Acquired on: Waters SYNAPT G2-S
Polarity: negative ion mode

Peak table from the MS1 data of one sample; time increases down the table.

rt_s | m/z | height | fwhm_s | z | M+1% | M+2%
390 | 391.194 | 4.0e2 | 13 | - | - | -
390 | 301.037 | 3.8e2 | 7 | - | - | -
390 | 341.196 | 3.6e2 | 20 | - | - | -
390 | 441.172 | 3.1e2 | 11 | - | - | -
391 | 667.294 | 5.5e3 | 3 | - | - | -
391 | 419.226 | 4.3e3 | 5 | 1 | 17 | -
391 | 356.151 | 2.3e3 | 9 | - | - | -
391 | 285.040 | 2.2e3 | 14 | 1 | 21 | -
391 | 385.183 | 1.9e3 | 8 | - | - | -
391 | 206.012 | 1.7e3 | 3 | - | - | -
391 | 116.035 | 1.7e3 | 5 | - | - | -
391 | 369.120 | 1.6e3 | 4 | - | - | -
391 | 255.159 | 1.2e3 | 11 | - | - | -
391 | 265.109 | 1.0e3 | 5 | - | - | -
391 | 379.141 | 1.0e3 | 4 | - | - | -
391 | 313.070 | 9.9e2 | 7 | - | - | -
391 | 314.051 | 7.8e2 | 6 | - | - | -
391 | 359.163 | 7.8e2 | 6 | - | - | -
391 | 313.164 | 7.7e2 | 11 | - | - | -
391 | 349.200 | 7.2e2 | 11 | - | - | -
391 | 536.248 | 6.7e2 | 5 | 1 | 33 | -
391 | 350.200 | 5.5e2 | 4 | - | - | -
391 | 473.272 | 5.0e2 | 8 | - | - | -
391 | 323.148 | 4.2e2 | 12 | - | - | -
391 | 282.171 | 3.9e2 | 9 | - | - | -
391 | 339.052 | 3.7e2 | 7 | - | - | -
391 | 386.959 | 3.5e2 | 8 | - | - | -
391 | 411.074 | 3.1e2 | 7 | - | - | -
392 | 467.189 | 5.7e3 | 4 | 1 | 25 | -
392 | 364.995 | 3.6e3 | 13 | - | - | -
392 | 270.170 | 3.6e3 | 4 | - | - | -
392 | 475.085 | 1.5e3 | 5 | - | - | -
392 | 437.178 | 1.3e3 | 4 | - | - | -
392 | 295.153 | 9.0e2 | 7 | - | - | -
392 | 421.158 | 8.5e2 | 17 | - | - | -
392 | 373.185 | 6.4e2 | 9 | - | - | -
392 | 319.027 | 6.1e2 | 11 | - | - | -
392 | 281.175 | 5.8e2 | 12 | - | - | -
392 | 315.179 | 5.2e2 | 6 | - | - | -
392 | 390.193 | 4.6e2 | 15 | - | - | -
392 | 320.098 | 4.3e2 | 6 | - | - | -
392 | 285.171 | 3.6e2 | 19 | - | - | -
392 | 233.154 | 3.1e2 | 4 | - | - | -
394 | 299.055 | 1.3e3 | 4 | - | - | -
394 | 213.022 | 1.1e3 | 10 | - | - | -
394 | 373.220 | 1.0e3 | 4 | - | - | -
394 | 527.044 | 8.0e2 | 26 | - | - | -
394 | 499.172 | 7.8e2 | 9 | - | - | -
394 | 371.205 | 7.4e2 | 5 | - | - | -
394 | 445.203 | 6.8e2 | 5 | - | - | -
394 | 393.154 | 6.1e2 | 19 | - | - | -
394 | 181.124 | 5.2e2 | 13 | - | - | -
394 | 237.149 | 5.2e2 | 22 | - | - | -
394 | 378.009 | 4.4e2 | 8 | - | - | -
394 | 249.083 | 3.2e2 | 9 | - | - | -
395 | 215.128 | 3.2e3 | 5 | - | - | -
395 | 403.231 | 3.2e3 | 5 | - | - | -
395 | 283.118 | 1.7e3 | 15 | - | - | -
395 | 236.092 | 1.2e3 | 6 | - | - | -
395 | 403.194 | 8.7e2 | 13 | - | - | -
395 | 333.147 | 7.2e2 | 8 | - | - | -
395 | 239.165 | 6.7e2 | 13 | - | - | -
395 | 465.211 | 4.4e2 | 21 | - | - | -
396 | 225.149 | 5.2e3 | 6 | - | - | -
396 | 162.023 | 2.1e3 | 5 | - | - | -
396 | 362.068 | 1.7e3 | 6 | - | - | -
396 | 429.209 | 1.7e3 | 9 | - | - | -
396 | 193.035 | 1.6e3 | 8 | - | - | -
396 | 455.187 | 1.5e3 | 6 | - | - | -
396 | 327.108 | 1.4e3 | 13 | - | - | -
396 | 288.090 | 1.4e3 | 7 | - | - | -
396 | 367.048 | 1.1e3 | 22 | - | - | -
396 | 445.112 | 1.0e3 | 6 | - | - | -
396 | 451.156 | 7.9e2 | 8 | - | - | -
396 | 343.138 | 5.8e2 | 12 | - | - | -
396 | 397.143 | 5.1e2 | 13 | - | - | -
396 | 308.149 | 4.5e2 | 21 | - | - | -
396 | 279.159 | 3.5e2 | 10 | - | - | -
397 | 183.139 | 5.2e3 | 5 | - | - | -
397 | 199.134 | 3.2e3 | 5 | - | - | -
397 | 425.178 | 2.4e3 | 9 | - | - | -
397 | 443.190 | 2.0e3 | 5 | - | - | -
397 | 346.167 | 1.5e3 | 7 | - | - | -
397 | 251.128 | 1.4e3 | 5 | - | - | -
397 | 491.152 | 1.4e3 | 5 | - | - | -
397 | 268.154 | 1.4e3 | 7 | - | - | -
397 | 432.222 | 8.6e2 | 8 | - | - | -
397 | 259.027 | 6.5e2 | 10 | - | - | -
397 | 388.177 | 5.6e2 | 10 | - | - | -
397 | 341.157 | 5.4e2 | 8 | - | - | -
397 | 375.013 | 3.7e2 | 6 | - | - | -
397 | 178.984 | 3.7e2 | 8 | - | - | -
397 | 391.231 | 3.6e2 | 18 | - | - | -
398 | 327.216 | 3.2e3 | 6 | 1 | 19 | -
398 | 351.146 | 3.2e3 | 3 | - | - | -
398 | 513.135 | 2.8e3 | 5 | 1 | 29 | -
398 | 269.138 | 2.0e3 | 5 | - | - | -
398 | 406.189 | 1.8e3 | 4 | - | - | -
398 | 225.113 | 1.8e3 | 5 | - | - | -
398 | 509.271 | 1.7e3 | 6 | - | - | -
